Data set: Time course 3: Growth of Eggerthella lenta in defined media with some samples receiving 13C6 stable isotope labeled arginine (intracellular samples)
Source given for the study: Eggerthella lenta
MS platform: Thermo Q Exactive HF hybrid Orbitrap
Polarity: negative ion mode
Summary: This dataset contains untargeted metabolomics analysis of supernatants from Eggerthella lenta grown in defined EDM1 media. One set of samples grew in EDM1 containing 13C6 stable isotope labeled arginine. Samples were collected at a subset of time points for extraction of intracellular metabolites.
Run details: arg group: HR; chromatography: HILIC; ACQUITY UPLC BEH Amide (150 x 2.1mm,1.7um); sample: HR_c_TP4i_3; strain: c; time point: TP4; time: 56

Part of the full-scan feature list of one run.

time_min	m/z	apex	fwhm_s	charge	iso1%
7.95	325.8626	2.0e4	21	-	-
7.95	174.8873	1.9e4	21	-	-
7.95	183.9344	1.8e4	13	-	-
7.95	189.9317	1.7e4	12	-	-
7.95	144.9433	1.5e4	25	-	-
7.95	403.8790	1.4e4	22	-	-
7.95	101.9242	1.4e4	24	-	-
7.96	144.8924	4.1e4	21	-	-
7.96	260.9164	2.7e4	24	-	-
7.96	408.8239	1.7e4	22	-	-
7.98	238.8703	1.4e4	21	-	-
7.98	474.8353	1.3e4	14	-	-
7.99	209.9192	1.5e4	21	-	-
8.00	137.8919	1.8e4	21	-	-
8.01	90.9867	2.5e4	11	-	-
8.01	275.8800	2.1e4	18	-	-
8.01	212.1309	1.3e4	17	-	-
8.03	89.0245	1.6e5	6	-	-
8.03	223.9088	1.1e5	27	-	-
8.03	273.8913	7.0e4	26	-	-
8.03	119.9076	4.2e4	23	-	-
8.03	199.8512	3.3e4	24	-	-
8.03	144.9167	1.9e4	13	-	-
8.03	206.9060	1.3e4	21	-	-
8.04	154.9657	1.8e5	3	-	-
8.04	177.9032	1.1e5	27	-	-
8.04	96.9602	4.3e4	7	-	-
8.04	294.8312	3.2e4	18	-	-
8.04	214.8800	2.6e4	18	-	-
8.04	224.9087	2.3e4	27	-	-
8.04	159.9392	2.2e4	44	-	-
8.04	91.0003	1.6e4	6	-	-
8.04	317.8306	1.3e4	12	-	-
8.05	115.9442	8.5e4	16	1	12
8.05	100.9140	2.6e4	4	-	-
8.05	61.9974	2.2e4	16	-	-
8.05	178.9034	2.1e4	24	-	-
8.05	100.9298	1.6e4	8	-	-
8.05	385.8734	1.4e4	16	-	-
8.06	201.9063	7.9e4	24	-	-
8.06	91.0194	5.3e4	3	-	-
8.06	115.9166	3.1e4	10	-	-
8.06	167.8368	1.7e4	8	-	-
8.06	232.9449	1.6e4	24	-	-
8.06	155.8658	1.6e4	13	-	-
8.07	226.9095	1.3e4	15	-	-
8.08	161.9137	4.7e4	19	-	-
8.08	196.8949	2.6e4	13	-	-
8.10	136.8631	2.4e4	27	-	-
8.10	61.9792	2.1e4	23	-	-
8.10	104.9539	1.9e4	25	-	-
8.10	386.8418	1.7e4	22	-	-
8.10	332.8698	1.4e4	23	-	-
8.10	275.9063	1.4e4	24	-	-
8.11	129.9759	1.8e5	7	-	-
8.11	101.9341	1.7e5	4	-	-
8.11	213.8800	1.4e5	19	-	-
8.11	144.9562	3.5e4	18	-	-
8.11	192.9003	2.5e4	23	-	-
8.11	267.8483	1.6e4	11	-	-
8.11	264.8823	1.6e4	21	-	-
8.11	136.9099	1.5e4	20	-	-
8.11	349.8679	1.5e4	12	-	-
8.11	121.9047	1.5e4	11	-	-
8.11	171.8316	1.3e4	5	-	-
8.12	207.9188	3.7e4	21	-	-
8.12	255.8224	3.2e4	9	-	-
8.12	169.8341	2.4e4	7	-	-
8.12	243.8996	2.0e4	8	-	-
8.12	254.9269	1.5e4	27	-	-
8.12	240.9112	1.3e4	20	-	-
8.12	197.8901	1.3e4	19	-	-
8.13	132.8679	7.0e4	19	-	-
8.13	367.9070	1.8e4	14	-	-
8.15	257.8195	2.7e4	12	-	-
8.15	315.8338	2.1e4	13	-	-
8.15	219.8457	1.4e4	16	-	-
8.15	187.8613	1.3e4	13	-	-
8.15	221.8427	1.3e4	12	-	-
8.16	160.9356	7.2e4	46	-	-
8.16	215.8769	5.7e4	18	-	-
8.16	215.8688	1.4e4	24	-	-
8.16	110.9854	1.3e4	4	-	-
8.17	143.9157	2.2e4	20	-	-
8.17	122.9756	2.0e4	9	-	-
8.18	114.9341	1.1e5	62	-	-
8.18	100.9527	3.9e4	13	-	-
8.18	296.9617	2.1e4	6	-	-
8.18	233.1548	1.8e4	7	-	-
8.18	184.8899	1.8e4	11	-	-
8.19	173.9864	1.3e5	4	-	-
8.19	254.0260	1.3e5	7	-	-
8.19	304.9847	1.3e5	3	-	-
8.19	176.0097	1.2e5	6	-	-
8.19	409.0794	1.0e5	3	1	38
8.19	405.0218	9.8e4	5	-	-
8.19	68.9958	9.4e4	42	-	-
8.19	105.0194	8.0e4	6	-	-
8.19	240.0208	7.6e4	3	-	-
8.19	201.9732	7.2e4	4	1	19
8.19	378.0376	7.1e4	3	-	-
8.19	256.9848	6.9e4	3	-	-
8.19	119.0480	6.5e4	3	-	-
8.19	203.9368	6.2e4	5	-	-
8.19	395.0664	5.5e4	5	-	-
8.19	262.9735	4.9e4	6	-	-
8.19	322.0134	4.6e4	8	-	-
8.19	121.0295	4.5e4	117	-	-
8.19	190.8885	3.8e4	6	-	-
8.19	325.9978	3.4e4	4	-	-
8.19	267.9531	3.4e4	5	-	-
8.19	216.0281	3.4e4	3	-	-
8.19	202.0126	3.2e4	5	-	-
8.19	275.0655	2.7e4	4	-	-
8.19	144.8915	2.6e4	12	-	-
8.19	189.8891	2.5e4	5	-	-
8.19	412.0879	2.4e4	3	-	-
8.19	325.9567	2.3e4	7	-	-
8.19	192.8905	2.2e4	6	-	-
8.19	354.0241	2.1e4	3	-	-
8.19	214.0390	2.1e4	3	-	-
8.19	335.0391	1.9e4	3	-	-
8.19	480.0752	1.8e4	3	-	-
8.19	332.0324	1.8e4	3	-	-
8.19	113.9414	1.7e4	4	-	-
8.19	271.0163	1.7e4	6	-	-
8.19	293.0294	1.7e4	3	-	-
8.19	98.9544	1.7e4	5	-	-
8.19	215.9497	1.6e4	5	-	-
8.19	85.9466	1.6e4	6	-	-
8.19	389.0058	1.5e4	4	-	-
8.19	63.9926	1.4e4	12	-	-
8.19	339.0037	1.4e4	9	-	-
8.19	373.9850	1.4e4	6	-	-
8.20	96.9697	1.8e5	20	-	-
8.20	155.9759	1.8e5	4	-	-
8.20	327.0789	1.6e5	4	1	14
8.20	185.9475	1.1e5	6	-	-
8.20	72.0091	9.6e4	4	-	-
8.20	291.0297	8.0e4	4	-	-
8.20	157.9312	7.5e4	5	-	-
8.20	327.0055	6.7e4	4	-	-
8.20	142.9440	5.7e4	5	-	-
8.20	147.0299	5.3e4	4	-	-
8.20	478.0749	4.9e4	4	-	-
8.20	249.9423	4.7e4	6	-	-
8.20	207.9471	4.6e4	6	-	-
8.20	143.9521	4.2e4	6	-	-
8.20	181.0927	3.2e4	6	-	-
8.20	291.9365	3.1e4	3	-	-
8.20	292.0166	3.0e4	3	-	-
8.20	149.0455	3.0e4	6	-	-
8.20	326.9669	2.9e4	7	-	-
8.20	285.9378	2.8e4	3	-	-
8.20	304.0529	2.7e4	3	-	-
8.20	198.9793	2.7e4	4	-	-
8.20	431.0612	2.6e4	4	-	-
8.20	358.0086	2.5e4	5	-	-
8.20	329.0036	2.4e4	4	-	-
8.20	546.0625	2.0e4	3	-	-
8.20	165.0226	1.9e4	25	-	-
8.20	130.9366	1.8e4	8	-	-
8.20	156.9760	1.7e4	4	-	-
8.20	207.0513	1.6e4	47	-	-
8.20	68.0142	1.6e4	98	-	-
8.20	84.9386	1.6e4	5	-	-
8.20	257.8568	1.6e4	11	-	-
8.20	128.9285	1.5e4	6	-	-
8.20	247.9904	1.5e4	6	-	-
8.20	223.9004	1.5e4	5	-	-
8.20	124.9550	1.3e4	23	-	-
8.20	243.9974	1.3e4	8	-	-
8.21	138.9707	1.5e5	3	-	-
8.21	186.9340	1.3e5	5	-	-
8.21	257.9690	9.4e4	6	1	15
8.21	238.0100	7.7e4	6	-	-
8.21	299.9193	7.7e4	44	1	21
8.21	94.9808	6.1e4	5	-	-
8.21	189.9404	4.6e4	5	-	-
8.21	178.0068	3.3e4	7	-	-
8.21	272.9950	3.3e4	3	-	-
8.21	362.8760	3.1e4	7	-	-
8.21	305.9977	2.8e4	5	-	-
8.21	341.0302	2.6e4	5	-	-
8.21	359.0163	2.6e4	5	-	-
8.21	156.9837	2.6e4	3	-	-
8.21	137.0357	2.2e4	26	-	-
8.21	288.9368	2.1e4	3	-	-
8.21	204.9323	1.8e4	7	-	-
8.21	243.9239	1.8e4	6	-	-
8.21	158.9392	1.7e4	9	-	-
8.21	212.0201	1.7e4	24	-	-
8.21	209.9444	1.7e4	5	-	-
8.21	499.0489	1.6e4	4	-	-
8.21	178.0179	1.5e4	4	-	-
8.21	97.9466	1.4e4	4	-	-
8.21	473.0097	1.3e4	6	-	-
8.21	427.0033	1.3e4	6	-	-
8.23	130.0510	1.5e5	9	-	-
8.23	221.9030	3.2e4	6	-	-
8.23	390.8708	3.0e4	9	-	-
8.23	270.9430	2.0e4	6	-	-
8.23	407.0228	1.7e4	6	-	-
8.23	85.0044	1.6e4	34	-	-
8.24	142.9818	1.8e4	28	-	-
8.24	312.9563	1.7e4	10	-	-
8.25	263.9816	3.6e4	6	-	-
8.25	91.0206	3.5e4	7	-	-
8.25	265.9818	1.5e4	5	-	-
8.25	206.9061	1.4e4	19	-	-
8.26	273.8913	7.7e4	21	-	-
8.26	171.9470	3.6e4	23	-	-
8.26	285.9636	3.2e4	7	-	-
8.26	331.9691	2.7e4	8	-	-
8.26	240.8711	2.5e4	28	-	-
8.26	390.0014	1.4e4	6	-	-
8.26	145.9310	1.3e4	19	-	-
8.28	111.0201	1.5e5	45	1	5
8.28	177.9032	1.1e5	21	-	-
8.28	159.0776	4.1e4	4	-	-
8.28	353.9510	2.0e4	7	-	-
8.28	128.0375	1.5e4	6	-	-
8.29	237.8714	1.7e4	43	-	-
8.29	128.0615	1.4e4	51	-	-
8.29	212.1332	1.4e4	32	-	-
8.30	223.9088	8.8e4	21	-	-
8.30	215.8769	6.9e4	20	-	-
8.30	115.9255	3.2e4	22	-	-
8.30	178.9034	2.2e4	19	-	-
8.30	98.9492	1.8e4	39	-	-
8.30	274.8913	1.8e4	13	-	-
8.30	312.8366	1.7e4	17	-	-
8.30	116.9336	1.5e4	4	-	-
8.30	200.8591	1.4e4	19	-	-
8.30	144.9304	1.3e4	16	-	-
8.31	197.9633	6.4e4	21	-	-
8.31	229.9012	3.9e4	19	-	-
8.31	294.8312	2.7e4	20	-	-
8.31	119.9076	2.6e4	20	-	-
8.31	239.9033	2.2e4	20	-	-
8.31	144.9539	1.8e4	6	-	-
8.31	146.9724	1.5e4	11	-	-
8.32	146.9345	2.5e4	10	-	-
8.32	148.9702	2.4e4	21	-	-
8.32	115.9160	1.8e4	7	-	-
8.32	219.9554	1.7e4	3	-	-
8.34	178.1100	6.4e4	4	-	-
8.34	104.9539	1.8e4	16	-	-
8.35	90.9999	1.9e4	5	-	-
8.35	156.0126	1.8e4	37	-	-
8.36	96.9697	1.4e5	4	-	-
8.36	119.9470	7.4e4	20	-	-
8.36	180.8997	4.2e4	17	-	-
8.36	146.9982	2.6e4	16	-	-
8.36	136.8632	2.5e4	19	-	-
8.36	113.0076	2.1e4	21	-	-
8.36	170.8711	1.9e4	16	-	-
8.36	245.1145	1.6e4	3	-	-
8.36	231.8709	1.6e4	4	-	-
8.36	132.9002	1.6e4	27	-	-
8.36	116.9066	1.5e4	4	-	-
8.36	343.8939	1.5e4	6	-	-
8.36	144.8934	1.5e4	8	-	-
8.36	174.8872	1.4e4	19	-	-
8.37	129.9758	1.9e5	18	-	-
8.37	89.0245	1.7e5	7	-	-
8.37	258.9161	7.2e4	18	-	-
8.37	248.9607	5.6e4	16	-	-
8.37	180.9732	4.5e4	17	-	-
8.37	335.8914	3.2e4	19	-	-
8.37	188.9334	3.2e4	21	-	-
8.37	387.1151	3.0e4	4	-	-
8.37	264.8822	2.4e4	16	-	-
8.37	121.9441	2.4e4	21	-	-
8.37	267.8483	2.0e4	16	-	-
8.37	367.9070	2.0e4	20	-	-
8.37	260.9164	2.0e4	19	-	-
8.37	162.8392	1.8e4	16	-	-
8.37	275.8800	1.7e4	19	-	-
8.37	349.8677	1.7e4	17	-	-
8.37	386.8419	1.6e4	15	-	-
8.37	408.8239	1.6e4	18	-	-
8.37	215.8688	1.4e4	19	-	-
8.37	254.9268	1.3e4	16	-	-
8.38	207.9188	4.0e4	18	-	-
8.38	394.8912	3.3e4	14	-	-
8.38	285.9089	2.5e4	20	-	-
8.38	189.8581	1.8e4	13	-	-
8.38	146.9728	1.5e4	7	-	-
8.38	101.9809	1.5e4	20	-	-
8.38	182.8967	1.3e4	15	-	-
8.38	137.8919	1.2e4	19	-	-
8.40	163.8975	9.4e4	21	-	-
8.40	192.9002	3.3e4	19	-	-
8.40	219.8457	1.5e4	18	-	-
8.40	226.9095	1.4e4	13	-	-
8.41	61.9798	2.4e4	4	-	-
8.41	317.8306	2.0e4	16	-	-
8.41	91.0003	1.9e4	14	-	-
8.41	159.8869	1.5e4	18	-	-
8.42	96.9697	1.4e5	3	-	-
8.42	317.0994	7.0e4	3	-	-
8.42	257.8195	4.0e4	14	-	-
8.42	318.1028	2.8e4	3	-	-
8.42	153.8686	2.6e4	16	-	-
8.42	315.8338	2.5e4	15	-	-
8.42	224.9087	1.9e4	20	-	-
8.42	169.8341	1.9e4	7	-	-
8.42	238.8703	1.7e4	21	-	-
8.42	216.8768	1.7e4	10	-	-
8.42	155.8658	1.4e4	18	-	-
8.42	211.8857	1.3e4	18	-	-
8.44	326.9037	5.5e4	16	-	-
8.44	255.8224	4.5e4	10	-	-
8.44	214.8800	4.3e4	19	-	-
8.44	232.9448	2.0e4	15	-	-
8.44	325.8626	1.9e4	18	-	-
8.44	240.9112	1.6e4	13	-	-
8.44	259.8165	1.5e4	12	-	-
8.45	265.8512	2.1e4	18	-	-
8.45	112.9634	1.9e4	23	-	-
8.45	197.8900	1.5e4	15	-	-
8.45	191.9324	1.3e4	17	-	-
8.46	102.9569	4.6e4	16	-	-
8.46	187.8611	2.9e4	16	-	-
8.46	243.8996	2.3e4	10	-	-
8.46	170.8334	2.2e4	17	-	-
8.46	316.9481	2.2e4	16	-	-
8.46	115.9256	2.1e4	10	-	-
8.46	116.9321	1.8e4	6	-	-
8.46	167.8368	1.7e4	8	-	-
8.46	136.9099	1.3e4	17	-	-
8.46	98.9069	1.3e4	19	-	-
8.47	132.8679	8.1e4	19	-	-
8.47	134.8651	5.9e4	16	-	-
8.47	165.8945	3.1e4	20	-	-
8.47	172.8305	1.6e4	16	-	-
8.47	275.9062	1.6e4	17	-	-
8.47	332.8698	1.5e4	16	-	-
8.48	89.0245	1.7e5	4	-	-
8.48	168.8364	1.8e4	10	-	-
8.50	213.8800	1.9e5	20	-	-
8.50	136.8917	9.0e4	21	-	-
8.50	164.9571	6.4e4	19	-	-
8.50	164.0388	4.7e4	4	-	-
8.50	196.8948	3.0e4	21	-	-
8.50	160.8421	2.3e4	14	-	-
8.50	328.9042	2.2e4	16	-	-
8.51	225.8976	1.3e4	19	-	-
8.52	313.1132	3.9e4	3	-	-
8.52	203.0206	3.8e4	4	-	-
8.52	290.9924	3.0e4	4	-	-
8.52	284.9800	3.0e4	3	-	-
8.52	358.9801	2.7e4	4	-	-
8.52	282.0406	2.5e4	4	-	-
8.52	331.9957	2.0e4	4	-	-
8.52	349.0247	1.9e4	4	-	-
8.52	243.0389	1.9e4	3	-	-
8.52	298.0273	1.6e4	3	-	-
8.52	135.0107	1.5e4	45	-	-
8.52	115.9167	1.4e4	10	-	-
8.54	230.0396	1.2e5	4	1	27
8.54	214.0528	7.1e4	4	-	-
8.54	281.0369	5.5e4	4	-	-
8.54	244.9870	4.5e4	4	-	-
8.54	127.0514	4.1e4	4	-	-
8.54	265.0210	3.1e4	4	-	-
8.54	200.9974	2.5e4	3	-	-
8.54	227.9847	2.4e4	4	-	-
8.54	212.0175	1.6e4	29	-	-
8.54	182.9870	1.4e4	4	-	-
8.55	96.9697	1.7e5	7	-	-
8.55	113.9263	1.2e5	12	-	-
8.55	128.0088	1.4e4	75	-	-
8.56	112.9645	1.3e4	6	-	-
8.57	272.0867	5.5e4	4	-	-
8.57	157.9313	5.1e4	7	-	-
8.57	149.0455	1.8e4	4	-	-
8.57	233.1549	1.7e4	33	-	-
8.58	233.9302	1.7e5	10	1	9
8.58	186.9341	7.6e4	7	-	-
8.58	390.8708	5.4e4	16	-	-
8.58	193.9313	4.2e4	7	-	-
8.58	362.8760	3.0e4	7	-	-
8.58	259.9944	2.7e4	3	-	-
8.58	100.9161	1.9e4	4	-	-
8.58	282.9461	1.9e4	6	-	-
8.58	195.9284	1.7e4	6	-	-
8.58	278.0007	1.4e4	5	-	-
8.58	128.0097	1.3e4	15	-	-
8.59	299.0475	1.4e5	5	1	9
8.59	188.9417	1.1e5	6	1	20
8.59	245.9630	1.1e5	4	1	13
8.59	159.9708	1.1e5	4	-	-
8.59	223.9943	1.0e5	7	-	-
8.59	262.9978	1.0e5	4	-	-
8.59	367.0336	1.0e5	4	-	-
8.59	217.0638	9.7e4	3	-	-
8.59	290.9690	9.6e4	4	-	-
8.59	350.0063	9.1e4	3	-	-
